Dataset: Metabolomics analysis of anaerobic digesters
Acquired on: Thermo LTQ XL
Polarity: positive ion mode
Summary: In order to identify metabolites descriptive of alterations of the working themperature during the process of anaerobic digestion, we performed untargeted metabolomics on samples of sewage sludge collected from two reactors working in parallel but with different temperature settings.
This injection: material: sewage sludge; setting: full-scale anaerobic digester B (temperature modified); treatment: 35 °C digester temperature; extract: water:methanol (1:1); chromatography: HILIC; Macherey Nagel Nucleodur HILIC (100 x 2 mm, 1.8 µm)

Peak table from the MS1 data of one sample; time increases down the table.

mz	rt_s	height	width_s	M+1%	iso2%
371.335	435	1.0e4	22	-	-
246.206	436	1.5e5	24	14	-
278.211	436	3.4e4	8	-	-
514.357	436	1.6e4	6	-	-
178.125	436	1.3e4	12	-	-
302.269	437	6.4e4	5	25	-
601.282	437	2.1e4	19	-	-
456.316	437	1.3e4	8	-	-
419.276	437	1.2e4	22	-	-
200.237	438	1.2e5	6	12	-
186.221	438	6.6e4	6	13	-
334.295	438	3.6e4	5	-	-
588.408	438	2.6e4	8	32	-
585.308	438	1.1e4	8	-	-
258.243	438	1.0e4	6	-	-
646.959	438	8.4e3	11	-	-
81.987	439	1.2e4	44	-	-
679.488	440	1.3e4	11	-	-
519.312	441	8.3e3	8	-	-
562.342	442	2.3e4	22	-	-
461.271	442	1.4e4	5	-	-
682.519	442	1.0e4	5	-	-
668.468	442	8.9e3	11	-	-
127.086	442	8.1e3	7	-	-
321.152	443	4.2e4	26	-	-
263.149	443	1.2e4	13	-	-
104.992	443	1.2e4	7	-	-
403.230	443	2.1e4	17	-	-
286.273	444	1.2e5	7	16	-
629.313	444	4.5e4	19	-	-
580.353	444	3.7e4	20	34	-
316.196	444	2.9e4	27	-	-
114.091	444	1.9e4	23	-	-
502.373	444	1.6e4	9	-	-
96.921	444	9.6e3	11	-	-
165.109	445	1.1e5	6	-	-
608.384	445	1.1e5	10	32	-
337.126	446	3.3e4	19	-	-
155.154	446	1.9e4	17	-	-
359.743	446	1.0e4	5	-	-
